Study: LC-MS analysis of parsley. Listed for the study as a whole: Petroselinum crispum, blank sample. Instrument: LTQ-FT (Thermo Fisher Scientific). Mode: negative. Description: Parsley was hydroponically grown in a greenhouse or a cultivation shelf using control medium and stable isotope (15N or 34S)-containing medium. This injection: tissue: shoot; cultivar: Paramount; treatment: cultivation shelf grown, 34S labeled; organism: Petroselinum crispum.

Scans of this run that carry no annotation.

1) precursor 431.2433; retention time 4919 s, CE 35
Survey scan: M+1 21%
productMz = [144.9268, 163.0114, 269.1823, 285.3142, 341.2440, 367.2903, 385.2273, 387.4211, 411.2236, 413.2473, 417.3162]
I = [100, 6, 3, 7, 2, 3, 12, 3, 4, 5, 2]

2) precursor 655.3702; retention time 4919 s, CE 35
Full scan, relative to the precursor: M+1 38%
productMz = [187.1186, 253.1777, 261.1769, 267.2727, 405.3035, 423.3733, 477.3201, 579.3892, 608.9917, 636.8223, 637.5677, 641.8196]
I = [6, 5, 3, 2, 35, 100, 2, 4, 13, 4, 3, 2]

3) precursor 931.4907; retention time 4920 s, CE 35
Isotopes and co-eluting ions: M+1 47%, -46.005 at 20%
productMz = [600.2892, 602.7928, 679.7731, 709.1135, 731.7108, 741.4677, 755.4702, 846.9616, 847.6616, 857.0821, 857.8740, 870.4261, 885.2971, 886.7318, 893.7383, 894.7462, 895.6255]
I = [34, 13, 100, 25, 15, 16, 18, 21, 8, 13, 17, 15, 21, 13, 50, 18, 19]

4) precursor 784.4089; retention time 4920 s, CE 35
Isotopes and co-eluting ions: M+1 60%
productMz = [232.0480, 234.1310, 235.9863, 249.3091, 273.2907, 310.1891, 454.2040, 471.3788, 498.2605, 504.0876, 508.2230, 516.5188, 518.3267, 528.5399, 552.3080, 711.1218, 724.7966, 737.8714, 740.5187, 748.6086, 765.0361, 766.5510, 767.5030, 774.6741]
I = [3, 4, 22, 36, 4, 3, 30, 12, 12, 3, 3, 8, 2, 2, 2, 5, 5, 2, 10, 100, 4, 4, 5, 3]

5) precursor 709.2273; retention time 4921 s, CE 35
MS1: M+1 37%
productMz = [279.2698, 471.2429, 515.0465, 690.8913]
I = [2, 100, 66, 3]

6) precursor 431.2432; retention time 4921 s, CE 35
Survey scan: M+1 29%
productMz = [144.9291, 163.0738, 269.0868, 285.2206, 385.2812, 413.3289]
I = [100, 5, 3, 9, 3, 5]

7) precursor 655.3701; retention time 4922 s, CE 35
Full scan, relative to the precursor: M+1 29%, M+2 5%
productMz = [187.0312, 261.0618, 405.3757, 423.2986, 609.3293]
I = [6, 3, 26, 100, 7]

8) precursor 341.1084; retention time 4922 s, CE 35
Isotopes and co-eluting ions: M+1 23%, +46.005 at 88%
productMz = [100.9654, 112.9971, 119.0281, 131.0940, 142.9552, 148.9082, 160.8697, 164.0005, 169.7953, 178.9863, 208.9767, 269.3292, 294.9168, 297.0192, 304.7291, 321.2242, 323.2560, 324.3230, 325.3510]
I = [7, 13, 10, 4, 16, 3, 7, 3, 5, 89, 4, 2, 13, 29, 3, 3, 100, 3, 18]

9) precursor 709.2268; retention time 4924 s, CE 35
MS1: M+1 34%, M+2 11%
productMz = [309.3169, 456.0410, 471.2681, 477.0076, 515.1338, 560.2449, 563.1562, 585.1464, 625.0225, 662.6091, 676.6959, 678.9365, 691.4528]
I = [2, 3, 100, 10, 90, 2, 2, 2, 2, 3, 2, 2, 6]

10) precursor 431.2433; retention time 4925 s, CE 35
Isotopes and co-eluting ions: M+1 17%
productMz = [144.9545, 145.9737, 163.0847, 285.2302, 286.2044]
I = [100, 11, 4, 6, 2]

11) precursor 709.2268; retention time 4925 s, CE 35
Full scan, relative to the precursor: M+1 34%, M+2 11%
productMz = [277.1664, 402.7564, 405.4913, 445.1659, 471.3858, 472.2964, 477.4067, 478.4023, 499.6672, 515.1769, 516.1510, 516.7999, 526.4838, 537.4795, 543.4955, 545.0978, 563.9929, 604.4515, 632.4511, 641.7320, 662.7314, 664.3533, 665.5652, 686.4267, 689.3806, 691.4847, 692.4600, 707.1368]
I = [4, 6, 8, 5, 100, 82, 14, 12, 7, 42, 36, 5, 4, 6, 4, 5, 7, 6, 7, 6, 12, 4, 21, 5, 4, 28, 25, 8]

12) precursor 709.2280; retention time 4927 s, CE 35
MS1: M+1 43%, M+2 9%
productMz = [456.5448, 457.3453, 459.3019, 471.2780, 477.0842, 499.0403, 515.0764, 516.3307, 579.5521, 605.0588, 620.1017, 622.9437, 624.6274, 637.4158, 654.8392, 662.7589, 665.4721, 677.5330, 681.0689, 690.5543, 691.5767]
I = [3, 2, 6, 94, 6, 3, 100, 3, 3, 5, 3, 3, 14, 2, 5, 20, 3, 4, 5, 4, 11]

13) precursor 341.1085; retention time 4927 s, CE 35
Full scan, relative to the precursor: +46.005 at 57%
productMz = [100.9291, 112.8945, 119.0098, 125.0376, 131.0887, 143.0711, 161.0002, 179.0029, 294.9235, 296.0900, 296.8943, 305.3470, 313.1107, 323.3886, 325.3401]
I = [4, 14, 10, 3, 4, 14, 17, 100, 8, 3, 20, 2, 2, 42, 14]

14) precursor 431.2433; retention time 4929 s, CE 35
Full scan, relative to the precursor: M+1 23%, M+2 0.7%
productMz = [144.9423, 146.0374, 163.0317, 285.2074, 413.3135]
I = [100, 9, 3, 7, 2]

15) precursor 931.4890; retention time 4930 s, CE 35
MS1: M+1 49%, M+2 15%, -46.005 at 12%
productMz = [469.0347, 500.2494, 521.7298, 625.5829, 749.2016, 757.2084, 766.9262, 844.2167, 851.9921, 861.5001, 864.4726, 875.9186, 886.3795, 914.1481, 917.4492]
I = [51, 44, 14, 28, 7, 45, 30, 66, 43, 43, 34, 13, 100, 39, 27]

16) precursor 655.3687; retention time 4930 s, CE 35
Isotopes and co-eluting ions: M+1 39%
productMz = [187.1191, 188.1834, 249.2592, 250.3155, 405.2526, 406.2737, 423.2371, 424.3075, 593.0997, 603.2227, 610.6312, 634.3185, 637.9056]
I = [5, 3, 7, 4, 23, 8, 100, 52, 4, 2, 2, 5, 2]

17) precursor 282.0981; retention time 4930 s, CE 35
productMz = [210.1398, 236.1224, 238.1736, 264.1192]
I = [3, 4, 100, 60]

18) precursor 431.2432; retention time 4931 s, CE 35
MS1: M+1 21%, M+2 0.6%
productMz = [144.9318, 145.9619, 146.9242, 152.9736, 163.0471, 164.0423, 285.2367, 286.2709, 387.2263, 414.4247, 415.2503]
I = [100, 69, 9, 2, 3, 3, 4, 6, 5, 3, 3]

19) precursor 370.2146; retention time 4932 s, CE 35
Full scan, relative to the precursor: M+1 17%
productMz = [136.9927, 141.0805, 149.0167, 162.9988, 165.0656, 167.1131, 190.0233, 202.0102, 203.1943, 205.1184, 213.0791, 216.2001, 219.1792, 220.1287, 228.1157, 229.2467, 255.2419, 256.1305, 257.2442, 278.2529, 285.2915, 313.1281, 324.2111, 326.3094, 327.2033, 352.2673, 353.0324, 355.3882]
I = [5, 5, 19, 5, 4, 10, 8, 31, 18, 31, 5, 4, 12, 16, 100, 11, 18, 14, 10, 4, 11, 10, 5, 6, 4, 82, 3, 28]

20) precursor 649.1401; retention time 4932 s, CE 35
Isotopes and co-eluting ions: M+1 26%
productMz = [216.9709, 297.3668, 352.2302, 371.2946, 447.5388, 485.0170, 502.6089, 516.9468, 556.7172, 563.3246, 586.6723, 587.4770, 588.9081, 602.7001, 603.4999, 605.2686, 613.4517, 631.3303, 633.2510]
I = [5, 4, 2, 3, 5, 7, 11, 2, 4, 8, 6, 6, 21, 3, 2, 100, 7, 7, 2]

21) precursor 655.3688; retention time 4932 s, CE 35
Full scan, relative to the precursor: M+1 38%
productMz = [186.9980, 249.2747, 405.3563, 406.4351, 423.2771, 424.2173, 444.9932, 510.0794, 571.8762, 572.5062, 610.4561, 613.3829, 638.5470]
I = [5, 5, 25, 12, 100, 60, 4, 11, 10, 4, 4, 2, 14]

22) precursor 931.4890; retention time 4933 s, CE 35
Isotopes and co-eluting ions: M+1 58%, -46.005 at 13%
productMz = [370.2530, 462.1954, 469.1452, 559.3618, 582.2537, 602.5651, 699.0463, 726.5502, 804.3254, 806.2702, 811.8979, 851.3582, 856.3192, 858.4787, 872.2213, 885.9584, 887.9267, 896.0494, 907.1895, 911.8801, 914.3439, 922.5134]
I = [74, 21, 56, 34, 34, 13, 18, 29, 17, 21, 33, 100, 32, 62, 57, 32, 23, 77, 46, 51, 88, 12]

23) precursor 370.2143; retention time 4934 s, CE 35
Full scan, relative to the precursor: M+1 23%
productMz = [136.0537, 149.0474, 165.1556, 167.0207, 190.0224, 202.0223, 203.0740, 205.2251, 213.0754, 215.2316, 216.1689, 219.1724, 220.1818, 227.1227, 228.1395, 229.1779, 243.2242, 255.0336, 256.1409, 257.1741, 285.2191, 286.1523, 313.2905, 334.2404, 342.3062, 351.3319, 352.3719, 355.2816]
I = [5, 26, 4, 15, 8, 62, 20, 29, 6, 4, 9, 20, 25, 23, 100, 16, 4, 31, 8, 13, 16, 4, 8, 4, 35, 13, 92, 33]

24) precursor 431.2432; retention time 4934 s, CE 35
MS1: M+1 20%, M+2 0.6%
productMz = [144.9867, 145.9633, 147.0732, 162.9531, 285.2633, 286.2678, 414.4142]
I = [100, 56, 7, 4, 4, 6, 3]

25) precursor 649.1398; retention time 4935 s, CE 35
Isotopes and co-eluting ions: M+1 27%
productMz = [237.1914, 291.2095, 391.2206, 400.0789, 451.3486, 466.3496, 479.3023, 480.4970, 505.1619, 538.8458, 559.5404, 563.0800, 569.3914, 596.0519, 605.3041, 606.6255, 631.2717, 639.6911]
I = [3, 4, 2, 7, 2, 3, 4, 3, 4, 4, 2, 3, 3, 3, 100, 6, 27, 5]

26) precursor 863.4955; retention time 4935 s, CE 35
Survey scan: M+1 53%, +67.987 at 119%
productMz = [258.0668, 412.2554, 433.2950, 436.3601, 437.4862, 447.3652, 533.2676, 555.3159, 623.3116, 629.2570, 655.5960, 656.5172, 681.5161, 700.3060, 757.6361, 758.5638, 777.0890, 783.6494, 802.6356, 803.6656, 815.2216, 816.6542, 817.4710, 818.1412, 819.6880, 827.3575, 843.3438, 845.6565]
I = [17, 10, 25, 11, 8, 19, 46, 8, 35, 41, 26, 19, 8, 11, 22, 8, 13, 18, 21, 26, 13, 73, 100, 23, 39, 8, 19, 26]

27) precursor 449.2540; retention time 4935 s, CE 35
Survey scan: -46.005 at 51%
productMz = [403.2252, 431.3154]
I = [3, 100]

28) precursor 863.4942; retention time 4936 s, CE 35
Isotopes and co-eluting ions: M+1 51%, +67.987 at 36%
productMz = [307.2627, 327.0966, 387.2507, 532.3389, 655.7870, 670.3239, 676.6236, 695.5724, 700.3585, 715.5384, 716.3967, 717.5555, 751.5536, 767.2824, 775.5018, 787.9081, 802.7336, 803.7101, 816.6011, 817.4014, 818.2957, 819.4063, 833.2276, 844.6167, 845.4188, 846.0839, 860.9825, 861.8247]
I = [27, 12, 6, 17, 13, 33, 16, 68, 35, 12, 9, 8, 9, 29, 7, 24, 39, 18, 82, 83, 19, 44, 35, 56, 100, 7, 33, 14]

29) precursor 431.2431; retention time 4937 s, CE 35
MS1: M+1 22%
productMz = [144.9929, 145.9400, 147.0781, 162.9739, 164.0455, 286.2528, 414.3857]
I = [100, 63, 5, 3, 2, 7, 3]

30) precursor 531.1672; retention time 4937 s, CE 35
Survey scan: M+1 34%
productMz = [339.2421, 341.3427, 457.3620, 485.3430, 487.2891]
I = [4, 4, 2, 18, 100]

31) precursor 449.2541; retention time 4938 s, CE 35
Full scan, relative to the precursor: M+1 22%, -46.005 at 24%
productMz = [152.9696, 403.2988, 413.1673, 417.0936, 430.7374, 431.4593]
I = [2, 3, 3, 2, 10, 100]

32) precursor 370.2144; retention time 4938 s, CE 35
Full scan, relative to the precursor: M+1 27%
productMz = [149.0625, 150.0970, 164.9598, 167.0658, 189.1483, 202.1333, 203.1991, 205.1661, 213.0104, 216.1194, 219.1656, 220.2015, 227.0795, 228.1473, 229.0874, 234.2487, 241.2560, 255.1300, 256.1429, 257.2460, 287.2982, 295.1784, 313.3150, 325.3076, 342.3217, 351.1666, 352.2813, 355.2642]
I = [19, 4, 5, 9, 4, 32, 16, 22, 9, 6, 12, 25, 21, 90, 15, 3, 3, 13, 6, 9, 6, 4, 8, 3, 25, 7, 100, 28]

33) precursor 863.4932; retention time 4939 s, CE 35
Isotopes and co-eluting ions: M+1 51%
productMz = [252.9909, 283.2364, 395.4728, 433.2498, 575.4135, 577.2099, 608.2979, 647.5294, 648.4105, 655.3610, 656.4781, 704.1629, 717.5644, 725.2919, 729.5847, 738.6491, 755.2803, 765.3421, 775.7220, 779.3322, 802.6771, 816.2527, 817.0123, 817.7272, 821.3957, 844.4926, 845.6916, 859.8443]
I = [43, 22, 34, 14, 24, 16, 14, 21, 12, 58, 31, 21, 50, 15, 34, 19, 46, 15, 17, 29, 91, 100, 86, 23, 20, 18, 20, 20]

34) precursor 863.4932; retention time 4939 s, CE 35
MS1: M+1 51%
productMz = [545.2659, 567.2144, 580.2350, 588.3540, 599.5089, 608.6699, 627.3469, 651.6359, 657.5386, 661.0950, 662.4454, 664.9377, 673.3851, 679.5192, 687.4772, 701.8611, 719.0812, 719.7120, 765.6835, 776.7270, 777.6760, 810.1290, 818.3475, 828.6896, 836.4279, 845.4880, 846.7123, 849.2408]
I = [51, 29, 41, 48, 34, 24, 36, 19, 68, 27, 34, 18, 13, 17, 40, 16, 100, 18, 27, 21, 13, 68, 73, 98, 21, 19, 81, 24]

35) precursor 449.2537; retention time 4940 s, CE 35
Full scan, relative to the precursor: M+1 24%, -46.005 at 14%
productMz = [152.9704, 403.4529, 431.3961]
I = [5, 3, 100]

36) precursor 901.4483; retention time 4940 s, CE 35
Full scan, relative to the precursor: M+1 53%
productMz = [323.2657, 469.2877, 755.5220]
I = [6, 100, 2]

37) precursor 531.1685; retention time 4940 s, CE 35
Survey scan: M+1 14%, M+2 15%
productMz = [339.2092, 341.1291, 385.2477, 485.3164, 487.2416]
I = [3, 3, 2, 18, 100]

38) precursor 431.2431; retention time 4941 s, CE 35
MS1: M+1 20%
productMz = [144.9205, 162.9782, 285.2912, 413.3623]
I = [100, 3, 9, 2]

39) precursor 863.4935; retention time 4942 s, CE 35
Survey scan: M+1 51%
productMz = [299.9588, 403.2224, 413.2813, 421.3115, 476.2119, 520.4434, 521.5555, 545.5522, 550.5135, 627.6118, 648.3992, 682.3959, 701.5142, 716.3713, 718.1496, 719.4785, 723.5880, 751.1066, 777.0375, 804.7389, 818.4758, 820.5648, 827.7318, 828.7347, 836.3895, 845.2834, 846.0955, 846.8019]
I = [11, 15, 13, 17, 21, 12, 17, 41, 37, 15, 14, 45, 19, 18, 13, 28, 23, 45, 20, 38, 60, 26, 27, 15, 19, 16, 100, 40]

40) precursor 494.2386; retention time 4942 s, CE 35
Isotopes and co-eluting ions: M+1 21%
productMz = [225.8862, 233.8557, 265.0508, 291.2742, 310.0791, 322.1893, 323.2517, 325.3444, 327.2498, 337.3051, 348.8540, 373.4622, 379.4063, 390.4120, 407.2171, 410.2375, 431.4940, 446.5137, 448.0236, 448.6646, 449.3851, 450.1183, 451.4570, 452.8678, 456.3419, 458.3479, 476.5672, 477.4447]
I = [3, 2, 8, 3, 4, 4, 7, 14, 2, 6, 4, 3, 2, 2, 7, 18, 100, 10, 2, 4, 6, 6, 3, 10, 11, 6, 8, 18]

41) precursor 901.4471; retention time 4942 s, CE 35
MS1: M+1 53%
productMz = [323.2957, 469.2800, 755.5910]
I = [2, 100, 4]

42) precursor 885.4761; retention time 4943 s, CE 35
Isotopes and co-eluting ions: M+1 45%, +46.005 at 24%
productMz = [307.2254, 409.3568, 453.2798]
I = [4, 2, 100]

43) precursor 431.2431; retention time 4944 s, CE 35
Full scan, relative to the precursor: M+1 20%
productMz = [144.9328, 163.0293, 285.2927]
I = [100, 3, 4]

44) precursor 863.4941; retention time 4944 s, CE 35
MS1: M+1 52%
productMz = [263.1084, 308.2701, 309.2659, 329.3718, 416.3936, 477.5482, 497.3809, 504.3177, 518.2810, 583.2407, 588.1332, 694.2208, 718.6166, 719.8384, 722.4830, 730.3781, 796.7427, 803.4119, 804.6745, 813.6547, 817.4971, 818.5406, 828.7084, 829.3575, 845.2221, 846.0003, 846.6186, 848.6802]
I = [9, 13, 6, 11, 6, 30, 7, 12, 6, 10, 11, 19, 9, 35, 10, 20, 7, 5, 11, 12, 28, 32, 100, 17, 16, 9, 43, 10]

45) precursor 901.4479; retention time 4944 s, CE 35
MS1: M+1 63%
productMz = [323.3855, 469.2660, 755.4177]
I = [3, 100, 4]

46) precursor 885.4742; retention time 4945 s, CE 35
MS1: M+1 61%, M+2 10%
productMz = [307.2937, 453.3900]
I = [4, 100]

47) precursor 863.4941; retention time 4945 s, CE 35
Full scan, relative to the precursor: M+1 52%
productMz = [368.8116, 375.1221, 380.3765, 405.1402, 423.3500, 476.3608, 511.1368, 522.2985, 523.3275, 609.1047, 693.3505, 698.4438, 709.6638, 717.8500, 733.8049, 753.5566, 761.3425, 765.6699, 781.2239, 805.7646, 809.5557, 818.3287, 819.5630, 821.0875, 828.5798, 846.8096, 847.4559]
I = [17, 14, 27, 11, 18, 38, 8, 14, 11, 57, 8, 15, 37, 25, 38, 22, 12, 15, 6, 74, 27, 14, 100, 21, 38, 53, 7]

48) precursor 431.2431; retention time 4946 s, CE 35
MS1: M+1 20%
productMz = [144.9493, 163.0556, 285.2100]
I = [100, 3, 8]

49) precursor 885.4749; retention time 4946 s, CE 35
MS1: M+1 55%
productMz = [307.3430, 409.3994, 453.3385]
I = [3, 2, 100]

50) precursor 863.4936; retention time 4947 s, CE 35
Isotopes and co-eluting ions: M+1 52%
productMz = [312.3449, 375.2629, 433.4524, 521.3212, 537.4609, 540.0707, 581.0649, 607.9064, 609.8952, 653.1425, 661.6468, 699.4169, 709.7481, 721.5888, 739.5777, 765.6403, 769.5862, 776.9606, 797.1168, 818.9333, 819.5699, 821.4686, 828.3259, 829.4187, 846.2766, 847.3786, 848.0197]
I = [10, 38, 9, 15, 28, 12, 100, 12, 28, 14, 47, 16, 27, 36, 40, 7, 64, 16, 25, 64, 56, 10, 22, 19, 7, 57, 34]

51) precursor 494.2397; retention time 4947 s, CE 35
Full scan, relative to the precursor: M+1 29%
productMz = [201.0668, 243.2783, 247.2215, 300.2999, 303.0952, 310.9687, 321.3221, 346.9593, 348.4167, 360.3130, 366.3061, 383.1164, 406.6636, 431.4290, 447.8283, 448.4454, 449.4539, 450.3746, 451.5233, 455.4615, 456.3333, 458.2738, 462.2395, 464.4635, 475.3254, 476.3853, 477.3494, 479.3346]
I = [3, 3, 4, 2, 2, 7, 8, 19, 14, 3, 7, 4, 4, 100, 3, 2, 18, 8, 17, 9, 9, 19, 8, 8, 65, 19, 9, 31]
